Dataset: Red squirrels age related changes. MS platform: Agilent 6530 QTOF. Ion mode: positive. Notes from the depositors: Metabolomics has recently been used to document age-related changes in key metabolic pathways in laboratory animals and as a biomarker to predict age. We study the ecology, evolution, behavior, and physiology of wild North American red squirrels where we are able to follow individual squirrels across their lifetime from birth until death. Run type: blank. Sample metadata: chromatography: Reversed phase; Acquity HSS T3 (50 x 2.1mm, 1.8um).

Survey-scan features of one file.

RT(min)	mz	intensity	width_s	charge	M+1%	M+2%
21.79	309.205	1.4e5	3	1	17	3
21.79	319.225	7.2e4	4	1	18	-
21.81	357.280	8.9e4	3	1	27	-
21.81	415.285	7.1e4	4	1	27	6
21.81	518.325	1.2e5	6	1	29	6
21.81	540.307	7.4e4	6	1	29	-
21.82	477.317	2.9e4	5	1	29	13
21.83	564.307	1.5e5	4	1	30	7
21.83	380.257	1.2e5	4	1	20	3
21.83	343.225	8.0e4	6	1	22	4
21.83	367.226	2.9e4	10	1	26	-
21.84	542.325	2.3e5	3	1	31	6
21.85	280.159	2.5e4	3	1	17	-
21.85	339.159	2.3e4	4	1	20	41
21.86	473.252	3.8e4	4	1	26	-
21.87	482.324	3.0e4	4	1	32	-
21.88	321.240	5.5e4	9	1	20	5
21.89	428.373	4.5e4	3	1	30	-
21.91	494.325	5.9e5	5	1	26	5
21.91	516.307	3.3e5	5	1	27	-
21.91	266.639	5.0e4	5	2	29	-
21.95	343.225	1.1e5	3	1	22	-
21.95	303.232	8.4e4	3	1	21	-
21.95	477.319	3.6e4	3	1	28	10
21.96	431.316	6.6e4	3	1	31	7
21.96	453.298	3.6e4	3	1	31	-
22.01	542.323	3.6e5	4	1	28	-
22.01	279.647	7.6e4	4	2	29	-
22.01	520.340	1.1e6	3	1	30	6
22.04	544.341	3.2e5	3	1	30	6
22.04	482.326	2.5e5	3	1	25	5
22.04	566.323	1.1e5	4	1	30	-
22.04	504.308	1.0e5	4	1	25	-
22.04	478.294	5.8e4	3	1	28	5
22.04	291.648	2.3e4	4	2	32	-
22.05	568.340	5.5e4	3	1	30	6
22.06	502.295	5.9e4	3	-	-	-
22.07	143.959	2.3e4	17	-	-	-
22.10	321.241	1.2e5	2	1	19	-
22.10	429.320	8.3e4	5	1	25	-
22.10	355.226	3.4e4	2	1	26	-
22.10	281.248	2.4e4	3	1	22	-
22.11	473.346	1.0e5	4	1	25	-
22.11	517.372	5.3e4	5	1	33	-
22.12	542.323	5.6e5	4	1	29	-
22.12	279.648	8.6e4	3	2	31	-
22.12	539.313	6.6e4	4	2	61	-
22.13	798.977	2.7e4	3	2	90	-
22.14	520.341	3.0e6	4	1	31	6
22.16	544.341	7.9e5	4	1	31	6
22.16	568.340	1.2e5	4	1	32	-
22.16	566.323	1.1e5	5	1	30	-
22.16	997.627	4.6e4	4	1	56	-
22.17	478.295	1.6e5	3	1	25	-
22.17	502.295	1.0e5	3	1	27	6
22.17	526.294	4.4e4	4	-	-	-
22.17	500.277	2.4e4	4	1	24	-
22.18	527.307	2.8e4	4	2	35	-
22.19	496.341	1.8e6	4	1	28	5
22.19	991.673	3.6e5	3	1	54	17
22.20	518.323	3.6e5	4	1	26	-
22.20	267.648	6.1e4	4	2	28	-
22.20	515.313	2.7e4	3	2	59	-
22.21	508.340	4.4e4	4	1	31	7
22.23	323.256	2.9e4	4	1	21	-
22.24	546.357	8.5e4	3	1	33	8
22.26	125.986	7.0e4	5	-	-	-
22.26	357.241	3.1e4	4	1	26	6
22.26	143.959	2.7e4	6	-	-	-
22.26	84.960	2.7e4	5	-	-	-
22.26	321.240	2.7e4	4	1	18	-
22.28	518.324	6.0e5	8	1	28	-
22.28	267.648	8.2e4	2	2	29	-
22.28	515.313	7.8e4	2	2	54	-
22.28	570.356	4.1e4	3	1	31	7
22.29	762.978	3.8e4	5	2	79	-
22.30	496.342	3.7e6	5	1	29	5
22.31	991.674	3.1e6	4	1	57	19
22.34	454.294	3.9e4	4	1	25	6
22.35	546.357	3.2e5	3	1	30	6
22.36	568.339	7.8e4	4	1	33	-
22.36	267.648	7.1e4	5	2	27	-
22.38	357.241	1.3e5	3	1	21	4
22.38	317.248	5.2e4	3	1	23	-
22.39	125.986	5.1e4	5	-	-	-
22.39	570.355	4.1e4	3	1	33	-
22.39	487.343	2.5e4	3	1	33	-
22.41	528.320	2.3e4	2	2	34	-
22.43	522.356	2.5e6	4	1	30	6
22.43	544.338	5.7e5	7	1	28	-
22.43	541.328	6.7e4	4	2	59	-
22.43	550.314	2.9e4	4	2	56	-
22.43	802.001	2.7e4	3	2	92	-
22.44	289.641	2.6e4	6	2	32	-
22.45	480.311	1.2e5	3	-	-	-
22.45	280.655	8.0e4	6	2	30	-
22.50	507.365	6.0e4	8	-	-	-
22.50	367.190	4.7e4	4	1	20	41
22.51	480.343	2.4e5	3	-	-	-
22.51	502.326	1.1e5	3	-	-	-
22.51	572.371	5.1e4	3	1	37	9
22.51	594.353	3.1e4	3	1	34	-
22.51	438.298	5.8e4	4	1	25	-
22.52	510.357	3.6e5	3	1	28	6
22.52	532.339	1.9e5	3	-	-	-
22.52	377.266	5.6e4	3	1	23	-
22.55	303.232	3.8e4	3	1	23	-
22.55	415.284	2.9e4	6	1	26	-
22.56	482.363	3.8e5	3	1	27	5
22.56	504.345	3.0e5	3	1	30	-
22.56	279.233	1.2e5	4	1	19	-
22.56	548.372	1.0e5	3	1	36	7
22.56	570.355	7.4e4	3	1	31	-
22.56	317.180	4.1e4	4	1	21	-
22.56	509.383	5.3e4	2	-	-	-
22.56	335.153	4.2e4	4	1	20	37
22.57	489.356	9.1e4	4	1	30	-
22.57	461.326	3.7e4	3	1	30	-
22.57	487.345	3.7e4	8	-	-	-
22.57	491.370	2.8e4	11	1	34	-
22.58	541.387	4.0e4	3	-	-	-
22.61	524.372	8.8e5	3	1	30	5
22.61	281.663	3.3e4	3	2	31	-
22.61	464.317	2.5e4	4	-	-	-
22.61	546.355	4.8e5	3	1	29	-
22.62	352.180	4.7e4	4	1	22	37
22.62	293.180	3.5e4	4	1	20	-
22.62	443.330	2.6e4	3	1	26	-
22.62	704.447	2.3e4	4	1	38	17
22.63	487.351	4.8e4	3	-	-	-
22.64	508.377	2.8e5	3	1	38	9
22.64	530.359	1.5e5	3	-	-	-
22.64	531.370	9.0e4	3	1	26	-
22.64	515.370	4.1e4	4	1	40	-
22.64	575.409	2.7e4	3	1	35	31
22.65	513.356	3.7e4	5	1	33	-
22.65	559.396	2.9e4	7	1	39	-
22.66	535.396	7.6e4	4	1	38	17
22.66	269.226	6.4e4	2	1	21	-
22.66	353.266	5.4e4	3	-	-	-
22.66	143.959	2.7e4	21	1	6	38
22.68	281.663	7.2e4	5	2	27	-
22.68	543.345	6.0e4	4	2	63	-
22.69	805.024	2.8e4	4	2	95	-
22.69	552.331	2.8e4	4	2	62	-
22.70	524.372	2.8e6	5	1	31	6
22.72	482.325	6.5e4	4	1	25	4
22.73	329.248	4.1e4	2	1	24	-
22.74	305.248	8.8e4	3	1	21	-
22.75	546.354	1.5e6	4	1	30	6
22.75	379.283	2.0e5	3	1	21	3
22.75	535.398	1.3e5	3	1	33	-
22.75	463.343	7.3e4	3	1	31	27
22.75	509.381	5.0e4	3	1	34	-
22.76	513.357	9.0e4	3	1	32	-
22.76	281.248	4.5e4	4	1	21	-
22.76	518.344	3.9e4	3	-	-	-
22.76	557.383	3.6e4	4	1	40	-
22.76	519.391	3.0e4	3	-	-	-
22.76	534.389	2.8e4	4	-	-	-
22.76	531.368	2.7e4	4	1	41	-
22.76	496.347	2.6e4	15	-	-	-
22.76	556.377	2.4e4	3	-	-	-
22.77	572.371	2.2e5	3	1	34	-
22.77	550.389	1.5e5	3	1	35	-
22.77	489.356	1.2e5	6	1	30	-
22.77	559.398	8.5e4	6	1	40	-
22.77	337.168	6.8e4	5	1	20	41
22.77	517.387	5.5e4	4	-	-	-
22.77	537.412	4.2e4	5	1	42	-
22.77	599.435	3.8e4	4	1	42	19
22.77	507.368	2.7e4	5	-	-	-
22.78	487.342	1.2e5	4	1	30	-
22.78	319.196	5.6e4	5	1	21	-
22.78	477.358	3.4e4	5	1	30	21
22.80	445.330	2.3e4	9	1	31	-
22.82	408.309	7.7e4	3	-	-	-
22.82	508.376	4.9e4	3	-	-	-
22.82	228.195	4.2e4	3	-	-	-
22.83	466.332	5.6e4	3	-	-	-
22.83	143.959	3.3e4	5	-	-	-
22.84	125.986	4.2e4	6	1	5	-
22.84	184.985	2.5e4	6	1	9	41
22.85	538.396	4.2e4	3	-	-	-
22.86	539.412	2.5e4	3	-	-	-
22.87	521.420	1.2e5	4	1	35	-
22.87	561.414	5.5e5	5	1	34	-
22.88	563.430	5.4e5	7	1	34	8
22.88	532.376	1.7e5	2	1	39	-
22.88	510.394	1.7e5	2	1	30	7
22.88	613.446	8.0e4	9	-	-	-
22.88	395.222	6.0e4	5	1	23	39
22.88	546.361	4.0e4	2	-	-	-
22.88	463.372	3.3e4	2	-	-	-
22.88	295.197	3.2e4	4	1	19	-
22.88	732.481	3.0e4	3	1	43	17
22.88	447.347	2.8e4	12	1	34	-
22.88	336.222	2.7e4	5	-	-	-
22.88	503.379	2.5e4	2	1	37	-
22.88	678.472	2.3e4	4	1	43	12
